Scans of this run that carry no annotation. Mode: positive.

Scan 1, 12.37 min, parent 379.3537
309.180:86 295.206:52 267.196:18 255.151:24 253.190:100 239.210:19 213.104:15 201.087:14 199.097:16 145.113:35

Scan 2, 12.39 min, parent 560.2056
543.225:32 542.246:86 428.267:25 427.276:100 409.263:43 401.309:25 391.236:56 383.265:25 381.336:29 302.169:26

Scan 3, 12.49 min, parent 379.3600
309.196:71 307.208:21 295.224:90 293.189:48 255.139:24 253.138:100 251.112:23 239.139:19 159.073:21 145.087:32

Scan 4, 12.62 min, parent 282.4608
266.213:16 265.232:66 248.223:20 247.210:100 191.137:8 177.125:12 163.170:14 149.109:12 135.128:16 111.121:9

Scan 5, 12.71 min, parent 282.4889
266.220:12 265.224:77 263.171:15 248.218:17 247.189:100 177.151:12 163.151:16 149.105:18 135.139:17 109.130:11

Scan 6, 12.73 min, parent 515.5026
436.219:7 435.281:24 411.281:5 396.274:22 395.289:100 393.259:5 391.419:6 350.703:8 350.211:23 347.333:6

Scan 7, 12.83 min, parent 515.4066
499.273:9 498.266:15 497.278:18 496.360:21 496.034:23 436.318:15 435.339:100 413.155:9 395.282:13 337.148:9

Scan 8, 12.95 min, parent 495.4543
480.263:4 479.334:14 478.274:7 477.222:4 476.261:3 371.174:3 370.228:17 369.203:100 283.089:3

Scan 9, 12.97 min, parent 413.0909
396.246:8 395.244:15 394.425:6 394.270:33 393.281:100 383.189:6 375.261:7 369.256:5 287.080:7 245.038:7

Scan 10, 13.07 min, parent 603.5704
586.305:68 585.399:27 584.323:34 568.338:25 536.741:21 523.280:49 484.420:23 483.304:100 227.034:41 224.080:21

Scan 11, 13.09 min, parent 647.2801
630.391:3 629.274:7 628.384:4 627.300:8 568.311:4 567.341:12 528.387:28 527.368:100 489.357:3 239.034:4

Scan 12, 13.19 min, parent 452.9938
313.311:27 312.336:100 309.130:3 184.149:3

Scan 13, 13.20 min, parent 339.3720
322.266:7 321.280:100 303.260:39 269.134:8 255.199:9 241.100:9 227.135:7 223.140:5 199.054:6 195.151:5

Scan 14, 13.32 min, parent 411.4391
394.285:24 393.286:100 269.176:6 267.144:7 231.110:5 215.115:9 213.083:5 191.077:22 175.100:5 173.102:6

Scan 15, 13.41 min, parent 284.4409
265.145:54 247.196:44 228.198:25 200.137:31 186.160:18 172.152:24 163.105:14 130.139:32 116.133:37 102.110:100

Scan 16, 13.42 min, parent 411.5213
394.292:24 393.290:100 392.272:7 323.145:4 267.088:7 241.134:4 215.089:7 191.017:19 175.147:9 173.072:6

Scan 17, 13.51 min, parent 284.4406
266.173:10 265.177:100 248.151:9 247.204:58 214.231:8 181.132:7 177.119:14 135.092:7 116.110:8 102.117:20

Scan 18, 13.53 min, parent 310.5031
294.252:17 293.222:79 276.233:24 275.203:100 177.162:9 163.123:11 149.140:17 135.149:13 121.114:10 109.124:8

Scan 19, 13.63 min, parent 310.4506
294.250:8 293.262:100 276.225:14 275.225:88 226.189:7 191.165:8 170.160:7 163.123:16 149.145:16 135.073:14

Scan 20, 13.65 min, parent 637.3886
635.488:42 619.431:95 618.301:53 603.319:39 599.328:47 553.115:42 340.253:40 339.285:100 337.202:58 321.196:75

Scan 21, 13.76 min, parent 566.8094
507.229:10 415.196:7 388.722:17 388.217:48 387.725:44 387.278:100 386.365:6 359.246:5 342.279:15 341.340:72

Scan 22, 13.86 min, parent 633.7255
616.292:14 615.432:12 614.401:20 603.191:17 602.178:35 601.409:10 601.199:100 337.166:31 334.232:11 321.176:11

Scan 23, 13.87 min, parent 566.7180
551.359:21 549.372:8 548.208:8 507.309:10 388.671:10 388.214:34 387.725:27 387.222:100 342.301:11 341.304:71

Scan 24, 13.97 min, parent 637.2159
620.418:34 619.315:100 617.307:31 603.277:60 601.354:32 599.355:33 463.265:29 339.200:66 337.147:94 321.157:38

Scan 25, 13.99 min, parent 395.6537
378.327:18 377.312:94 325.216:18 312.203:16 311.189:100 307.192:17 293.207:35 271.156:15 269.203:30 251.153:27

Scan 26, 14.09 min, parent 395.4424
378.269:21 377.274:80 325.282:15 312.192:21 311.157:100 307.199:19 293.185:38 271.200:12 269.111:27 251.101:34

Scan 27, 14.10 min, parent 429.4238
412.303:30 411.261:100 394.483:6 394.272:11 393.276:50 301.101:7 288.047:7 287.125:8 269.159:10 161.170:7

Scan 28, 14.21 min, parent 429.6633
412.316:36 411.304:100 410.264:16 394.325:10 393.303:51 337.116:17 305.152:9 301.165:11 300.167:12 271.164:10

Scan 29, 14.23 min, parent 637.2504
620.415:60 619.366:100 617.315:92 603.320:69 491.286:53 489.360:40 463.285:39 461.292:40 340.084:36 337.171:87

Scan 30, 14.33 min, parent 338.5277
321.300:6 282.110:4 268.171:10 267.125:56 266.165:25 252.121:4 226.142:7 135.037:10 134.070:100 106.080:10

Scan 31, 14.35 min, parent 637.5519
635.378:40 619.371:73 618.364:54 617.448:52 603.350:67 602.366:51 601.321:100 543.399:40 339.168:41 337.224:79

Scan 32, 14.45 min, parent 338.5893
322.291:20 321.281:100 304.275:23 303.308:95 254.218:7 177.159:9 163.161:9 149.142:12 135.122:9 111.153:8

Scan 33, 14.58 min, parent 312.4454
310.334:61 293.295:35 293.049:27 252.051:100 229.209:22 228.116:20 223.115:24 172.147:62 130.111:56 116.050:21

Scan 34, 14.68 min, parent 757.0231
497.243:11 496.337:41 479.327:39 478.352:100 236.125:9

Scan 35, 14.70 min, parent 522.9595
507.303:5 477.212:4 463.370:5 408.297:5 299.349:30 298.306:100 296.294:4 271.313:23 270.302:85 268.322:4

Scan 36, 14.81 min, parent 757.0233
715.429:3 617.426:5 613.448:4 497.339:13 496.328:58 480.331:5 479.329:31 478.337:100 236.151:8

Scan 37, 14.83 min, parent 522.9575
506.252:30 505.321:64 503.329:16 477.300:13 453.319:10 299.267:13 298.305:100 270.287:69 268.121:9 253.046:10

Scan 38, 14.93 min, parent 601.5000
599.493:58 585.292:64 583.373:51 582.497:60 581.450:95 557.309:48 476.261:74 475.202:100 419.308:61 315.272:47

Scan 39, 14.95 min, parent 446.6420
430.244:24 430.042:13 429.317:71 427.362:13 373.250:19 372.322:100 195.111:12 182.091:28 177.011:9 133.081:15

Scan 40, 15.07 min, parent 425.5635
409.261:100 407.336:16 389.334:32 369.259:12 330.209:12 326.276:15 310.205:21 297.081:30 261.960:22 219.022:13

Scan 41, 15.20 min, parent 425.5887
409.264:13 408.262:38 407.315:100 406.175:14 380.272:17 365.207:29 301.031:17 298.087:14 284.201:25 184.099:18

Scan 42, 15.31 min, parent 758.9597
499.341:11 498.480:8 498.301:22 497.209:7 496.316:39 481.322:26 480.361:93 479.309:24 478.336:100 236.099:16

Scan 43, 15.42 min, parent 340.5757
284.243:31 270.247:79 256.286:85 242.253:88 228.223:74 214.196:50 200.173:33 186.169:60 116.113:56 102.115:100

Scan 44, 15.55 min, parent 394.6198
324.207:9 323.227:45 322.277:29 282.181:6 135.071:13 134.078:100

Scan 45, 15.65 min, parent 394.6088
336.233:4 324.224:7 323.209:46 322.225:29 282.136:5 268.135:5 252.094:4 135.102:13 134.089:100

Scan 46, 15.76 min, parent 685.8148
683.209:10 669.346:15 668.598:37 667.472:100 666.448:11 650.458:10 533.461:13 515.209:9 474.304:9 428.142:11

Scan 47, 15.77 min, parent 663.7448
608.277:37 607.299:96 553.375:5 552.281:36 551.274:100 497.329:4 496.247:21 495.225:34

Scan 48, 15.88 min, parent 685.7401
669.439:12 668.439:62 667.477:100 666.461:14 650.392:10 649.317:14 527.315:14 515.301:12 513.332:22 377.272:9

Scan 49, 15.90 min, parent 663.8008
609.330:5 608.304:33 607.298:100 552.279:35 551.807:6 551.288:81 549.308:8 496.259:22 495.255:20 336.194:7

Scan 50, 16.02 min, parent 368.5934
313.333:17 312.331:93 298.373:4 269.042:4 239.116:3 149.900:4 144.153:5 131.134:8 130.174:100

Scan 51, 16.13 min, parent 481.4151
453.256:6 357.163:5 356.187:17 355.171:100 326.223:5 325.139:20 283.175:3

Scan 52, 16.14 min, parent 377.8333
295.217:40 294.158:35 293.172:100 253.117:81 251.075:54 199.161:49 195.090:42 171.107:84 159.085:95 157.092:56

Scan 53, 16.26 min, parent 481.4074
465.260:15 463.261:20 407.357:11 356.231:21 355.176:100 354.279:12 353.225:20 325.211:26 283.097:43 270.324:13

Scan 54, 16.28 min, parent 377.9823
307.203:29 293.155:100 253.151:50 252.117:31 251.137:72 209.087:27 197.031:32 171.095:74 159.152:73 157.130:67

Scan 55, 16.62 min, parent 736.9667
499.316:5 498.366:16 481.302:13 480.344:52 475.387:11 474.351:49 457.332:22 456.356:100 236.107:17

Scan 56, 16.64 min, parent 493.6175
477.375:3 476.316:6 467.245:3 382.203:27 381.248:100 369.175:25 358.268:3 339.149:4 337.144:3 269.109:12

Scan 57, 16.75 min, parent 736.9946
726.891:6 499.339:7 498.319:19 481.303:16 480.357:52 475.370:7 474.313:41 457.363:35 456.361:100 236.119:8

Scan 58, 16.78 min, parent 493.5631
476.451:17 475.289:15 443.413:17 382.180:24 381.216:100 369.124:17 352.195:18 351.110:20 337.106:15 269.065:15

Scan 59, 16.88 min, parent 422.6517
351.237:7 350.239:11 338.285:4 337.233:37 336.233:100 322.214:8 296.238:7 148.081:7 134.071:21

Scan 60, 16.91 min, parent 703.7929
694.878:66 693.834:55 579.491:70 577.418:100 569.296:80 561.398:55 531.233:58 341.991:54 313.192:59 232.035:73

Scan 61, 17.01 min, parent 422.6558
351.219:8 350.283:10 338.249:4 337.216:36 336.254:100 322.204:11 296.218:4 162.087:3 148.045:13 134.073:12

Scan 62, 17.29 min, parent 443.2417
441.414:14 427.221:22 425.304:17 423.198:11 397.135:11 337.129:24 316.184:21 315.157:100 306.808:12 261.038:22

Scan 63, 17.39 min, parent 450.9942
379.279:21 323.175:23 322.201:100 312.281:27 307.216:14 306.178:28 210.114:15 191.136:20 190.112:68 134.075:34

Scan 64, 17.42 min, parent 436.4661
418.328:15 364.297:10 351.291:33 350.262:100 337.264:30 336.223:55 323.185:12 322.314:14 239.064:16 134.106:35

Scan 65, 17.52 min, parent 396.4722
377.308:13 341.338:19 340.369:100 323.263:13 311.099:17 307.133:8 284.293:15 251.151:8 134.162:10 130.163:84

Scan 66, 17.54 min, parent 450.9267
433.263:60 432.414:70 337.105:100 323.212:73 322.225:75 321.082:80 310.210:99 239.105:60 217.105:63 134.069:48

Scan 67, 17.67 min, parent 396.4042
394.280:41 382.266:34 377.263:69 340.346:35 335.249:22 324.155:29 323.236:68 311.169:81 134.093:100 130.157:22

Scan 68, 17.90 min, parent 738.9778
501.321:4 500.298:10 483.355:14 482.376:46 475.358:13 474.372:44 457.400:30 456.384:100 237.110:4 236.127:18

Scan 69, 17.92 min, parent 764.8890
501.385:13 500.386:38 484.322:7 483.334:27 482.366:100 236.116:13

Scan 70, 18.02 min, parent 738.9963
501.339:3 500.357:14 483.321:16 482.356:44 475.352:9 474.368:43 458.347:3 457.352:24 456.359:100 236.175:18

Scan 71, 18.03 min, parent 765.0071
501.351:9 500.375:40 484.310:4 483.348:24 482.353:100 236.110:10

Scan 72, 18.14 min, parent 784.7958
766.933:67 765.732:42 764.546:38 762.286:49 739.495:61 629.533:38 599.515:58 504.119:38 503.384:37 501.268:100

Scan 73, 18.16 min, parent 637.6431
630.853:27 620.398:26 618.332:23 617.656:34 614.042:23 601.412:24 359.205:62 357.234:100 303.114:21 301.186:27

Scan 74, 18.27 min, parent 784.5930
764.414:45 761.867:100 761.262:52 739.409:58 717.774:52 683.577:40 601.248:44 598.543:42 502.318:45 501.293:54

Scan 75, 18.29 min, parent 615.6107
598.486:29 597.436:100 541.423:10 523.375:18 505.356:20 503.244:9 491.412:9 489.313:10 337.209:9 313.213:9

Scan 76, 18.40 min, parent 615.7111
598.535:23 598.343:30 597.427:100 541.434:21 523.428:21 517.346:12 505.491:20 503.297:8 337.231:8 335.292:15

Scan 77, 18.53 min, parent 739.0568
501.362:5 500.335:20 483.371:20 482.364:50 475.383:12 474.347:52 458.387:5 457.376:31 456.373:100 236.137:18

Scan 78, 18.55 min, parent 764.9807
501.394:11 500.373:44 484.356:4 483.357:30 482.386:100 236.096:13

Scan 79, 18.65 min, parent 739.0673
501.354:4 500.336:11 483.378:12 482.361:42 475.388:13 474.363:33 457.306:20 456.366:100 237.121:3 236.128:20

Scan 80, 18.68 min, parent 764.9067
501.452:3 501.272:6 500.385:53 484.343:6 483.356:29 482.367:100 236.081:8

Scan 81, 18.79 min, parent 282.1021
265.208:100 247.223:76 239.988:13 212.130:13 179.957:18 163.131:16 151.118:26 149.119:23 135.168:23 111.098:14

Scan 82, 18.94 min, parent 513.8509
509.569:61 509.029:53 506.103:68 505.234:98 504.780:60 504.103:58 494.700:66 488.819:50 487.077:67 485.683:100

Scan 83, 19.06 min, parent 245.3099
235.922:21 228.841:18 217.030:100 215.086:23 187.106:27 183.071:21 173.031:21 133.147:14 120.070:76 105.137:19

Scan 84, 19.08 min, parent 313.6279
294.180:41 291.725:100 268.248:36 267.825:46 257.146:63 239.175:68 219.106:35 158.999:37 137.126:62 123.113:56

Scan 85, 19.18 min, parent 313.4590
296.678:49 289.719:57 286.029:28 257.230:87 253.018:32 239.072:31 200.870:43 151.035:32 123.125:58 109.120:100

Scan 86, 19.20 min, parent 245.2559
228.908:51 227.880:29 226.930:18 217.037:73 204.901:17 185.116:21 172.910:77 170.928:24 158.053:21 120.088:100

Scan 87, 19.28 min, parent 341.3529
322.288:36 304.237:61 294.815:88 285.260:100 265.209:39 249.131:71 163.022:36 138.887:70 117.024:62 109.091:50

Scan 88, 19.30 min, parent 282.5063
265.202:100 264.152:20 263.177:60 259.767:20 248.943:33 247.292:25 247.154:74 221.053:35 163.042:18 149.062:28

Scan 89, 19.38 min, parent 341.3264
325.053:58 312.837:39 306.991:44 294.754:83 286.150:44 285.178:100 276.758:33 267.231:34 123.162:79 110.928:36

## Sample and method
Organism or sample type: Fungi
Instrument: amaZon X
Preparation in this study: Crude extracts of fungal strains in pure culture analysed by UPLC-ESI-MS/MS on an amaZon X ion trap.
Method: UPLC-ESI-MS/MS, amaZon X
Material: crude extract of pure fungal culture
Setting: root endosphere isolate
Data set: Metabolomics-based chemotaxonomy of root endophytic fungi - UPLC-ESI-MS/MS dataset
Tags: Endophytes, Fungi
Accession: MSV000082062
